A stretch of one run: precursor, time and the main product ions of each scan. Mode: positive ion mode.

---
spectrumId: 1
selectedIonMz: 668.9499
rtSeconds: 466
mz_array: [89.0598, 133.0866, 175.0994, 177.1114, 184.0727, 221.1355, 283.2649, 311.2942, 312.2974, 313.3011, 377.2137, 657.3654]
intensity_array: [4, 9, 2, 5, 3, 2, 2, 100, 22, 5, 3, 2]

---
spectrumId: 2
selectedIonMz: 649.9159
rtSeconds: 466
mz_array: [133.0853, 177.1122, 283.1727, 311.2945, 312.2979, 313.2994, 333.1877, 377.2138, 421.2404, 649.9147]
intensity_array: [4, 5, 2, 100, 29, 5, 3, 5, 3, 77]

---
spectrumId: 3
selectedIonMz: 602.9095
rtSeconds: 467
mz_array: [133.0861, 177.1120, 311.2943, 312.2975, 313.3000]
intensity_array: [4, 2, 100, 22, 2]

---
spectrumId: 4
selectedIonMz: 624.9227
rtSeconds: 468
mz_array: [89.0604, 133.0860, 311.2942, 312.2973, 313.3000, 421.2382, 622.0292]
intensity_array: [3, 5, 100, 23, 4, 2, 4]

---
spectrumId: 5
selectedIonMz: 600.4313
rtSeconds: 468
mz_array: [133.0859, 177.1119, 311.2941, 312.2971]
intensity_array: [5, 2, 100, 17]

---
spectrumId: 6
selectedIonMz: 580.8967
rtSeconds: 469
mz_array: [133.0859, 311.2944, 312.2973, 313.3001]
intensity_array: [4, 100, 19, 2]

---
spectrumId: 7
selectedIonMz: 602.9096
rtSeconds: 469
mz_array: [89.0610, 133.0859, 311.2940, 312.2964, 313.3000, 377.2145]
intensity_array: [3, 4, 100, 22, 4, 3]

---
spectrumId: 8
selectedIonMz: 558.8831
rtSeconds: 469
mz_array: [133.0863, 311.2944, 312.2974, 313.2999]
intensity_array: [3, 100, 19, 2]

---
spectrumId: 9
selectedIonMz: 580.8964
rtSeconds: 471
mz_array: [89.0608, 95.0880, 133.0861, 177.1140, 311.2939, 312.2978, 313.2978, 333.1849, 377.2142, 421.2429, 457.2647, 485.3037]
intensity_array: [4, 3, 5, 3, 100, 33, 3, 2, 6, 2, 2, 3]

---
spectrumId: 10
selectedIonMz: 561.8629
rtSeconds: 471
mz_array: [95.0866, 133.0870, 177.1111, 311.2937, 312.2963, 313.3007, 333.1905, 377.2120, 421.2411, 561.8623]
intensity_array: [2, 3, 2, 100, 37, 5, 3, 3, 3, 67]

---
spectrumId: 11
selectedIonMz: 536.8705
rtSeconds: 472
mz_array: [133.0863, 311.2941, 312.2972, 313.3007, 377.2148]
intensity_array: [3, 100, 20, 2, 2]

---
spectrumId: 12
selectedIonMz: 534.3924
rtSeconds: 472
mz_array: [89.0609, 123.1179, 133.0859, 177.1131, 311.2942, 312.2977, 421.2380, 527.3574]
intensity_array: [3, 2, 5, 5, 100, 23, 2, 2]

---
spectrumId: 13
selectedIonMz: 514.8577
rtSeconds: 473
mz_array: [89.0603, 133.0867, 177.1107, 311.2946, 312.2974, 313.3016, 333.1918]
intensity_array: [2, 4, 3, 100, 20, 3, 3]

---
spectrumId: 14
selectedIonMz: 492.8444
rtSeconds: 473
mz_array: [95.0862, 109.1023, 133.0857, 177.1139, 311.2942, 312.2984, 313.2987, 377.2138, 421.2427]
intensity_array: [3, 2, 3, 3, 100, 24, 3, 2, 3]

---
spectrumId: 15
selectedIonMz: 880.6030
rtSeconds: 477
mz_array: [133.0863, 177.1112, 283.2628, 284.2625, 311.2934, 312.2968, 313.3001, 314.3020, 880.6028]
intensity_array: [2, 1, 4, 2, 10, 6, 4, 2, 100]

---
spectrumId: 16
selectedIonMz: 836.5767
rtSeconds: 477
mz_array: [283.2629, 311.2927, 312.2969, 313.2998, 836.5775]
intensity_array: [2, 5, 4, 3, 100]

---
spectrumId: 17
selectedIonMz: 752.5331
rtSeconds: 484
mz_array: [87.0460, 89.0574, 95.0845, 117.0895, 133.0861, 177.1132, 188.1023, 239.2343, 283.2624, 284.2656, 285.2673, 311.2936, 312.2971, 331.1758, 333.1851, 377.2106, 421.2406, 485.3071, 505.3454, 529.3334, 749.4790, 750.4828, 752.5242]
intensity_array: [2, 2, 4, 3, 7, 5, 2, 2, 100, 26, 5, 19, 6, 2, 3, 3, 2, 4, 3, 2, 10, 9, 2]

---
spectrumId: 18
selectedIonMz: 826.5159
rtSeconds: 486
mz_array: [89.0631, 97.0998, 117.0968, 133.0862, 144.0785, 153.0872, 163.1503, 166.0860, 173.1270, 177.1111, 188.1032, 199.0921, 243.1239, 247.1389, 283.2620, 284.2643, 285.2695, 311.2636, 311.2937, 312.2994, 351.8374, 355.3125, 359.2108, 377.2130, 379.3265, 447.3204, 449.3212, 483.3682, 519.3226, 595.3183, 800.5619, 808.8832, 822.4934, 822.5541, 823.5321, 824.5742]
intensity_array: [7, 6, 5, 16, 6, 6, 6, 5, 6, 9, 11, 6, 8, 5, 100, 20, 7, 9, 37, 9, 5, 5, 6, 6, 6, 5, 7, 5, 6, 5, 5, 6, 5, 5, 16, 7]

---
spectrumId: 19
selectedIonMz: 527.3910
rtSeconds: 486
mz_array: [95.0855, 121.1065, 123.0849, 125.0646, 131.0597, 131.0868, 135.0867, 142.9375, 173.0772, 177.0877, 179.1075, 184.8880, 195.1742, 211.0477, 223.1354, 225.1133, 240.1235, 243.1169, 261.1379, 267.2709, 283.2625, 293.1331, 311.2873, 313.2950, 330.2184, 353.2946, 353.3330, 361.1609, 473.2692, 475.2798, 475.3754, 507.3868, 524.0949, 524.3642, 524.3942, 527.3911]
intensity_array: [2, 2, 3, 2, 2, 2, 3, 4, 2, 2, 2, 2, 2, 2, 2, 2, 3, 2, 2, 3, 2, 2, 3, 3, 3, 2, 2, 2, 2, 2, 2, 2, 2, 3, 4, 100]

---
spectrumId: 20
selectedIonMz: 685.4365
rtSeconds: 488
mz_array: [87.0469, 95.0856, 97.0996, 117.0905, 125.0973, 139.1095, 144.0778, 153.0906, 171.1034, 177.1096, 189.1124, 223.1295, 227.1275, 283.2643, 284.2680, 311.2942, 312.2948, 333.1969, 377.2130, 378.2084, 397.2221, 398.2238, 415.1897, 415.2322, 416.2253, 429.2604, 433.2291, 483.3663, 484.3699, 485.3196, 496.2654, 507.3661, 653.4594, 682.7304, 683.4734, 685.4361]
intensity_array: [4, 6, 9, 4, 7, 4, 5, 5, 6, 8, 23, 4, 50, 68, 10, 26, 7, 4, 6, 4, 31, 5, 4, 10, 4, 5, 4, 27, 4, 4, 4, 4, 5, 4, 6, 100]

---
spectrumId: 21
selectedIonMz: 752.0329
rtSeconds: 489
mz_array: [89.0591, 133.0849, 177.1144, 255.2291, 283.2625, 284.2652, 285.2681, 311.2943, 312.2962, 333.1859, 377.2134, 399.2370, 421.2386, 485.3055, 715.4291, 749.4834]
intensity_array: [4, 4, 3, 3, 100, 23, 4, 10, 4, 3, 4, 2, 3, 2, 2, 2]

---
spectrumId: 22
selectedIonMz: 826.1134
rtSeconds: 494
mz_array: [83.0846, 89.0587, 109.1026, 133.0856, 166.0980, 177.1151, 189.1160, 227.1309, 239.2385, 254.1409, 273.1540, 283.1728, 283.2617, 284.2370, 284.2641, 305.1683, 311.2942, 312.2975, 313.3044, 331.1661, 333.1908, 335.1874, 377.2151, 399.2334, 419.2360, 486.3228, 499.3294, 595.3375, 783.4742, 783.6967, 816.4713, 822.5757, 823.5413, 823.5659, 823.7042, 824.5832]
intensity_array: [3, 4, 5, 8, 4, 9, 4, 4, 4, 3, 3, 3, 100, 4, 26, 4, 36, 10, 4, 4, 3, 4, 5, 4, 4, 3, 4, 4, 4, 3, 3, 5, 5, 3, 3, 5]

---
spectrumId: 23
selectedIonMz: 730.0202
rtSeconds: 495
mz_array: [95.0863, 283.2630, 284.2653, 285.2672, 311.2949, 312.2960, 339.3240, 377.2154, 421.2431]
intensity_array: [2, 100, 17, 3, 10, 4, 2, 3, 3]

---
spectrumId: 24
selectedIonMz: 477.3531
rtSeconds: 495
mz_array: [107.0722, 121.1032, 123.1174, 147.1166, 190.1271, 200.1494, 203.1384, 221.0846, 221.1156, 225.0075, 225.0418, 266.9887, 281.1942, 283.2618, 284.2632, 285.0155, 285.2729, 335.1657, 355.0654, 413.2659, 474.3314, 477.3527]
intensity_array: [5, 4, 4, 5, 5, 4, 5, 5, 5, 5, 4, 5, 4, 10, 3, 5, 4, 4, 3, 6, 4, 100]

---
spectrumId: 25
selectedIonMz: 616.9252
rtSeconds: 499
mz_array: [89.0592, 95.0867, 133.0862, 145.1028, 173.0974, 177.1122, 283.2617, 339.3253, 340.3293, 341.3340, 377.2159, 541.3806, 614.4362, 614.9373]
intensity_array: [3, 2, 5, 2, 2, 4, 4, 100, 22, 3, 2, 3, 10, 10]

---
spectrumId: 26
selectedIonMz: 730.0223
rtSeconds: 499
mz_array: [177.1139, 255.2320, 283.2630, 284.2659, 285.2680, 311.2949, 312.2957, 333.1871, 377.2163]
intensity_array: [3, 2, 100, 25, 4, 6, 2, 2, 2]

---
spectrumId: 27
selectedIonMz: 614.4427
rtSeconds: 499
mz_array: [89.0625, 95.0852, 117.0923, 121.1008, 133.0848, 155.0986, 173.0956, 177.1116, 221.1401, 255.1962, 261.1457, 283.1769, 283.2654, 284.2678, 311.2929, 312.2980, 313.3036, 333.1814, 339.3251, 340.3282, 341.3321, 343.2605, 377.2147, 409.3423, 442.2651, 513.3437, 614.4357]
intensity_array: [4, 2, 3, 2, 6, 3, 3, 5, 2, 3, 3, 3, 20, 5, 17, 3, 3, 2, 100, 23, 3, 2, 5, 2, 2, 2, 20]

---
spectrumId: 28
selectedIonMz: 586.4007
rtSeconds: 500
mz_array: [89.0662, 111.0778, 123.0405, 139.0777, 147.1158, 157.0876, 159.1140, 166.0860, 167.1032, 177.0957, 193.0917, 195.1009, 209.1178, 233.1163, 233.1415, 259.1635, 263.1601, 268.2267, 275.1645, 283.2632, 293.1770, 312.2935, 313.2758, 331.1481, 333.1687, 339.3280, 340.3246, 347.2556, 349.1951, 424.3509, 521.3904, 532.4161, 582.8976, 583.4022, 583.9080, 583.9749]
intensity_array: [21, 18, 34, 29, 20, 20, 24, 23, 22, 20, 17, 56, 33, 18, 21, 18, 21, 18, 20, 31, 22, 25, 18, 22, 53, 100, 41, 24, 19, 23, 18, 19, 49, 82, 54, 21]

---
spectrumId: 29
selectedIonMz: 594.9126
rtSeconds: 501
mz_array: [89.0598, 109.1008, 110.1060, 112.0875, 133.0665, 133.0844, 144.0778, 166.0912, 175.0952, 177.1133, 191.1032, 225.1091, 227.1274, 265.0010, 283.2625, 284.2631, 311.2923, 312.2989, 337.3043, 339.2667, 339.3248, 340.3279, 341.3378, 357.1379, 377.2148, 421.2512, 543.3405, 569.3121, 592.4280, 593.4006]
intensity_array: [5, 3, 3, 3, 4, 7, 3, 3, 3, 4, 3, 3, 3, 3, 7, 3, 16, 3, 3, 6, 100, 15, 7, 3, 5, 3, 3, 4, 6, 9]

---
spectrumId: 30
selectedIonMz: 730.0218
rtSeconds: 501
mz_array: [133.0881, 249.1115, 255.2317, 283.2627, 284.2662, 285.2698, 311.2934, 312.2979, 377.2144, 475.2313, 543.3680]
intensity_array: [2, 5, 4, 100, 19, 4, 7, 2, 3, 2, 3]

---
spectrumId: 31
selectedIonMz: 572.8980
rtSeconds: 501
mz_array: [95.0862, 97.1037, 109.1052, 117.0908, 123.0825, 133.0858, 177.1121, 221.1376, 263.1624, 264.1671, 265.1664, 283.2606, 317.1706, 339.3256, 340.3285, 341.3290, 342.3316, 377.2135, 421.2407, 422.2490, 569.8635]
intensity_array: [3, 2, 2, 4, 2, 9, 7, 2, 7, 3, 3, 2, 4, 100, 28, 5, 2, 3, 3, 3, 2]

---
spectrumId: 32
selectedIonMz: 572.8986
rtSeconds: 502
mz_array: [87.0480, 93.0739, 105.0683, 111.0735, 115.1119, 129.0565, 133.0862, 139.1134, 145.0738, 181.1547, 195.1379, 242.1488, 253.0943, 263.1624, 264.1598, 271.1534, 284.2640, 315.1285, 315.1578, 317.1703, 318.1709, 339.3255, 340.3290, 340.3798, 467.1956, 486.2699, 499.3287, 524.3590]
intensity_array: [6, 6, 6, 7, 7, 6, 9, 6, 8, 5, 7, 6, 6, 37, 6, 6, 5, 7, 14, 14, 9, 100, 28, 7, 7, 6, 8, 7]

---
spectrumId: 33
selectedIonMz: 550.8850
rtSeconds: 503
mz_array: [87.0505, 88.9159, 89.0615, 95.0866, 123.1202, 125.1326, 128.0630, 137.1311, 146.0902, 177.1132, 179.1420, 189.0165, 283.2641, 311.2968, 333.1860, 339.2631, 339.3252, 340.3269, 341.3357, 351.0631, 377.2119, 378.2216, 421.2353, 525.2877, 548.3832]
intensity_array: [2, 2, 4, 3, 2, 3, 2, 2, 2, 4, 2, 3, 3, 5, 2, 5, 100, 25, 6, 2, 5, 3, 4, 2, 3]

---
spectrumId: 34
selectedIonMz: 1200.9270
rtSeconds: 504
mz_array: [283.2630, 284.2661, 285.2688, 311.2937, 312.2973, 313.3019, 327.2903, 355.3179, 415.3409, 533.3753, 1200.9255]
intensity_array: [100, 22, 2, 98, 20, 3, 2, 3, 2, 2, 21]

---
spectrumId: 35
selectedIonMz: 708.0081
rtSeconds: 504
mz_array: [283.2630, 284.2660, 285.2690, 311.2945, 377.2138, 705.4843]
intensity_array: [100, 20, 4, 7, 2, 2]

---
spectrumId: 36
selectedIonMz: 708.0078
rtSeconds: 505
mz_array: [255.2318, 283.2629, 284.2665, 285.2704, 311.2936, 377.2146, 421.2400, 704.4767]
intensity_array: [2, 100, 22, 3, 5, 3, 2, 2]

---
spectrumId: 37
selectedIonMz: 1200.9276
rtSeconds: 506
mz_array: [133.0856, 177.1105, 283.2633, 284.2666, 311.2948, 312.2981, 313.2983, 327.2892, 415.3377, 1200.9270]
intensity_array: [3, 2, 88, 18, 100, 22, 2, 4, 2, 22]

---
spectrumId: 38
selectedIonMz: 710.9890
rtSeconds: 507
mz_array: [95.0864, 255.2323, 262.2524, 283.2632, 284.2667, 285.2691, 311.2945, 333.1879, 377.2158, 421.2403, 710.9887]
intensity_array: [2, 2, 9, 100, 24, 4, 5, 3, 3, 2, 40]

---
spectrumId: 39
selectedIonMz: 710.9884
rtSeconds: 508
mz_array: [239.2385, 255.2311, 262.2527, 280.2614, 283.2632, 284.2663, 285.2690, 311.2929, 333.1893, 377.2163, 421.2411, 516.4755, 710.9879]
intensity_array: [2, 4, 10, 3, 100, 24, 4, 5, 2, 4, 2, 3, 48]

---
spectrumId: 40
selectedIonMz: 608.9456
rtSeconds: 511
mz_array: [101.0595, 125.0966, 173.1521, 177.0902, 183.1004, 189.1091, 230.1320, 251.1243, 280.2163, 283.2608, 284.2682, 311.2910, 312.2960, 321.1740, 322.1708, 323.1842, 459.2576, 493.3723, 505.3318, 561.3958, 576.4374, 605.4036, 605.4438, 606.4389, 607.3933]
intensity_array: [19, 19, 38, 19, 19, 20, 20, 23, 18, 100, 51, 58, 37, 29, 19, 48, 18, 20, 20, 24, 19, 23, 25, 45, 20]

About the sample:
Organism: Homo sapiens
Mass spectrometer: maXis
Treatment: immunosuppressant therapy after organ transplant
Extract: methanol 100%
Method: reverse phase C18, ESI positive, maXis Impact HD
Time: clinic visit
Side: Right
Material: face skin swab
Clinical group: transplant recipients, chronic illness
Data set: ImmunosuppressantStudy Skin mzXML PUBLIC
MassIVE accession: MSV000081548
